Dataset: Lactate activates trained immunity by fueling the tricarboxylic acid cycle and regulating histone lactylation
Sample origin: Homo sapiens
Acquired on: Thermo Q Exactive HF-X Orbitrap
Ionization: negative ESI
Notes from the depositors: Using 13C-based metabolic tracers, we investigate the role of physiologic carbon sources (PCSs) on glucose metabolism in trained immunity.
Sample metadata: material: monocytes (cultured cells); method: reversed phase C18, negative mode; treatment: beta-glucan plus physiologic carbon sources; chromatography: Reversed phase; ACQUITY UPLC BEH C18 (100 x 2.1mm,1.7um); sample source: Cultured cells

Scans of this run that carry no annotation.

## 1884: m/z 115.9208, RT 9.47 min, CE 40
74.969 / 49
99.926 / 84
115.921 / 100

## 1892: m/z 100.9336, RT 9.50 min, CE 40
50.671 / 5
58.632 / 4
62.467 / 4
65.605 / 3
69.717 / 3
70.042 / 3
74.759 / 4
82.191 / 3
95.688 / 4
100.934 / 100

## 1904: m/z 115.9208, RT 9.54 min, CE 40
50.817 / 46
58.288 / 45
58.290 / 52
68.545 / 51
79.118 / 48
81.848 / 48
82.785 / 47
87.621 / 51
99.926 / 91
115.921 / 100

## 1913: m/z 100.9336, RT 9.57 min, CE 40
50.304 / 3
51.680 / 4
52.611 / 4
52.727 / 3
52.895 / 3
55.797 / 4
58.433 / 4
59.860 / 4
86.534 / 4
100.934 / 100

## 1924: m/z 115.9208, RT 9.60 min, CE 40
54.574 / 48
59.152 / 37
70.405 / 33
77.341 / 37
82.447 / 37
90.913 / 40
99.926 / 100
107.818 / 40

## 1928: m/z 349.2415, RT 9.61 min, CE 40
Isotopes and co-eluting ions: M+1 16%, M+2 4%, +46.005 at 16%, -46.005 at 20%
65.884 / 77
185.011 / 100
216.010 / 92
255.800 / 100

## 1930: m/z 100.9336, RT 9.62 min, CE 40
56.330 / 6
60.202 / 5
68.841 / 6
74.309 / 5
74.810 / 6
100.934 / 100

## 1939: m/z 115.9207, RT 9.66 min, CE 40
54.089 / 77
54.169 / 75
54.484 / 100
70.611 / 78
95.469 / 75
98.062 / 69
100.209 / 75

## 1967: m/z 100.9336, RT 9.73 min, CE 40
62.057 / 7
63.059 / 6
64.918 / 7
100.934 / 100

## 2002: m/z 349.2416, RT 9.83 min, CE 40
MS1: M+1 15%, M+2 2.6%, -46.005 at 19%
109.946 / 84
144.825 / 90
228.946 / 100

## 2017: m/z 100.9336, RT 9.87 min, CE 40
51.890 / 7
52.829 / 8
53.565 / 8
60.752 / 7
79.182 / 8
88.679 / 7
100.934 / 100

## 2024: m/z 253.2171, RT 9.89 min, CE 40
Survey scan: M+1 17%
63.305 / 1
253.217 / 100

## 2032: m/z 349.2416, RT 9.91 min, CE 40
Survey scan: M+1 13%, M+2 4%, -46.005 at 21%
57.641 / 78
82.774 / 90
87.033 / 86
98.525 / 93
123.779 / 87
124.708 / 90
135.810 / 94
139.479 / 79
206.713 / 95
236.674 / 100

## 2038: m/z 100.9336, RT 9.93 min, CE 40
66.938 / 6
70.709 / 6
80.628 / 6
83.144 / 6
83.510 / 6
89.474 / 6
100.934 / 100

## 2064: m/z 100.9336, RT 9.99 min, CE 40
99.926 / 97
100.934 / 100

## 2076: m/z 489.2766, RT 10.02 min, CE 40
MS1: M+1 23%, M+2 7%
267.079 / 9
283.111 / 100
489.278 / 3

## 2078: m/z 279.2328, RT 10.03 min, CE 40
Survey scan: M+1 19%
279.197 / 1
279.204 / 1
279.233 / 100
279.269 / 1

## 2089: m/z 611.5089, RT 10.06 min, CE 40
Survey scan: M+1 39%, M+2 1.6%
279.233 / 100

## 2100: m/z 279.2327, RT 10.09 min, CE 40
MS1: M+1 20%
279.197 / 1
279.233 / 100

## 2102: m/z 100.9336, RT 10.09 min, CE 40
60.356 / 4
61.251 / 5
68.571 / 5
76.571 / 4
78.041 / 5
79.437 / 5
85.332 / 5
100.934 / 100

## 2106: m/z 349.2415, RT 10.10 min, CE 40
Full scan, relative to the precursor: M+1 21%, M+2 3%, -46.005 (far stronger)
67.205 / 91
69.765 / 77
77.777 / 91
84.627 / 78
98.533 / 100
126.323 / 88
126.409 / 100
129.763 / 86
196.645 / 92
214.834 / 83

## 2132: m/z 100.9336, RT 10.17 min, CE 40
50.396 / 11
56.623 / 10
68.439 / 12
69.492 / 11
84.592 / 10
100.934 / 100

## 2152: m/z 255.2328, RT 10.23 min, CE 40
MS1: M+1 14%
63.809 / 1
255.233 / 100

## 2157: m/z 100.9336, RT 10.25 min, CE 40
50.040 / 5
56.120 / 6
65.159 / 6
100.934 / 100

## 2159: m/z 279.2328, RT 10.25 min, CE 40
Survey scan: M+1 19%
69.809 / 1
279.233 / 100

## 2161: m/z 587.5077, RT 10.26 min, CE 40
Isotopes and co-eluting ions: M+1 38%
255.233 / 100

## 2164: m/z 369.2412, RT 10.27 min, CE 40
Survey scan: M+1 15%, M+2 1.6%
62.046 / 39
119.873 / 37
120.156 / 39
139.102 / 38
208.976 / 100
303.798 / 86
310.867 / 52
332.824 / 43

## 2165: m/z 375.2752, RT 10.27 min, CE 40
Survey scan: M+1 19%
51.543 / 99
76.189 / 91
86.311 / 90
87.541 / 87
89.821 / 95
180.433 / 95
192.500 / 92
193.467 / 95
246.373 / 100
306.795 / 92

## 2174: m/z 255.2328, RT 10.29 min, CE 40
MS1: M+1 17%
63.809 / 1
255.233 / 100

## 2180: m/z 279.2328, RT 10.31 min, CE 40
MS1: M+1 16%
279.197 / 1
279.233 / 100

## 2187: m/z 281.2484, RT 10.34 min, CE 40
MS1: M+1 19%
281.212 / 1
281.249 / 100
281.285 / 1

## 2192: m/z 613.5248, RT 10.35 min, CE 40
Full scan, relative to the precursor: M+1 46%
281.249 / 100

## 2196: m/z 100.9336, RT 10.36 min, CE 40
56.893 / 5
62.969 / 5
100.934 / 100

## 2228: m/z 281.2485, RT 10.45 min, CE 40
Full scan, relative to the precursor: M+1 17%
70.313 / 1
281.249 / 100

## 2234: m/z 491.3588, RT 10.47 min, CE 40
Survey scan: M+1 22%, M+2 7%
191.787 / 99
268.260 / 100
365.176 / 96

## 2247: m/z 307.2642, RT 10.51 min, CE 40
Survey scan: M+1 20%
76.817 / 1
307.264 / 100

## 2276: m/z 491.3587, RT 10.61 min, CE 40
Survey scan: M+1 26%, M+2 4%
83.719 / 76
99.937 / 76
109.292 / 85
118.693 / 91
142.073 / 97
148.457 / 88
185.741 / 80
203.707 / 94
217.425 / 89
299.488 / 100

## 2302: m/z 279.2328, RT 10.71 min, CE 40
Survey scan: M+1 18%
69.809 / 1
279.233 / 100

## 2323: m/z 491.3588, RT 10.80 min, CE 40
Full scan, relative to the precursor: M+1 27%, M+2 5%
102.125 / 83
162.873 / 81
168.991 / 83
184.789 / 76
208.979 / 100
263.882 / 90
290.024 / 93
353.948 / 82
402.434 / 97
404.099 / 80

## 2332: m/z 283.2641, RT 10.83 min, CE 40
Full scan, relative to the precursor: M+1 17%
70.817 / 1
283.264 / 100

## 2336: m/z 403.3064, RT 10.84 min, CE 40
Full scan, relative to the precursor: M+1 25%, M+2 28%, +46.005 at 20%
55.906 / 83
67.898 / 78
117.037 / 100
251.238 / 79
325.819 / 76

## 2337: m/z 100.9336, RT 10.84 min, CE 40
54.194 / 6
59.455 / 5
61.380 / 5
80.395 / 7
89.306 / 5
100.934 / 100

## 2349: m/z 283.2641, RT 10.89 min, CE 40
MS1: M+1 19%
70.817 / 1
283.264 / 100

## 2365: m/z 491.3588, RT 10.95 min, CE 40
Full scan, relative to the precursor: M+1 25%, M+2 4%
60.076 / 73
78.930 / 76
109.019 / 80
240.772 / 81
300.095 / 100

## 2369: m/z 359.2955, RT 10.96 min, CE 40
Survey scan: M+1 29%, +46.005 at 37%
109.100 / 4
135.130 / 5
154.835 / 4
167.168 / 4
295.247 / 7
331.267 / 19
359.296 / 100

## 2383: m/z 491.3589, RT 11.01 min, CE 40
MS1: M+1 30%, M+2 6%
81.027 / 100
86.101 / 94
90.103 / 85
105.848 / 81
120.009 / 75
164.924 / 82
168.058 / 91
172.819 / 82
182.867 / 92
283.806 / 100

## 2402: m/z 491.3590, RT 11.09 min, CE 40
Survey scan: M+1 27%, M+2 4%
97.048 / 56
106.860 / 52
208.974 / 66
303.795 / 100
310.971 / 60
347.706 / 63
417.264 / 54
457.063 / 55

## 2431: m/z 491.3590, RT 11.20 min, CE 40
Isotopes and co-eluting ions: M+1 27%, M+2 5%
89.050 / 77
134.891 / 88
172.963 / 68
182.069 / 84
208.979 / 100
259.918 / 77
303.792 / 99
307.874 / 80
313.200 / 84
382.684 / 75

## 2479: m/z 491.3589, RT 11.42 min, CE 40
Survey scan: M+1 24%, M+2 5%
64.505 / 88
76.272 / 90
93.319 / 91
104.435 / 91
109.423 / 90
130.943 / 100
166.506 / 91
306.357 / 91

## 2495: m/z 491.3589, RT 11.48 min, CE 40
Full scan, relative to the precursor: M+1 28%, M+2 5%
70.976 / 90
86.976 / 81
94.062 / 84
110.141 / 79
168.115 / 79
168.209 / 88
246.962 / 100

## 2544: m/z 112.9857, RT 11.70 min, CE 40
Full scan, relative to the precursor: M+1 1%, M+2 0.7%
68.996 / 100
112.986 / 6

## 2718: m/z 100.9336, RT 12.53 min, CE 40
64.061 / 6
75.997 / 6
96.007 / 6
100.934 / 100

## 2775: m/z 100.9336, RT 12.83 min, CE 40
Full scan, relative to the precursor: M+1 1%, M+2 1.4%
50.740 / 7
54.510 / 6
58.610 / 7
61.816 / 6
78.343 / 6
94.812 / 6
96.971 / 6
100.934 / 100

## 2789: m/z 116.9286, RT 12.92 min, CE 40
50.050 / 1
69.078 / 1
73.029 / 3
75.915 / 1
84.980 / 1
87.912 / 1
99.926 / 28
116.929 / 100

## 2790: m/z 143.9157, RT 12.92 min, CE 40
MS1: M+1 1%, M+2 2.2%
99.926 / 100
100.926 / 4
143.916 / 9

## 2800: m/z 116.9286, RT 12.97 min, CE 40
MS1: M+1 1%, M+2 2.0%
73.029 / 2
99.926 / 29
116.929 / 100

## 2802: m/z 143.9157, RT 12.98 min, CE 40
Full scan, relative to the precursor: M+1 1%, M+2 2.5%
99.926 / 100
100.926 / 4
143.916 / 7

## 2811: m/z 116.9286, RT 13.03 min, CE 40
73.029 / 2
99.926 / 29
100.926 / 1
116.929 / 100

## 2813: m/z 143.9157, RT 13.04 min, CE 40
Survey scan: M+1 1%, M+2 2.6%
99.926 / 100
100.926 / 4
143.916 / 6

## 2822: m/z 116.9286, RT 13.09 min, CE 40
73.030 / 1
99.926 / 29
100.926 / 1
116.929 / 100

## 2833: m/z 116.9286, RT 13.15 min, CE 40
73.029 / 2
99.926 / 34
100.926 / 1
116.929 / 100

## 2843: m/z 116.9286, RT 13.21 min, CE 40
51.966 / 1
60.956 / 1
73.029 / 3
99.926 / 31
116.929 / 100

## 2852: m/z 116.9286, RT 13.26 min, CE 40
73.029 / 3
99.926 / 33
101.122 / 1
116.929 / 100
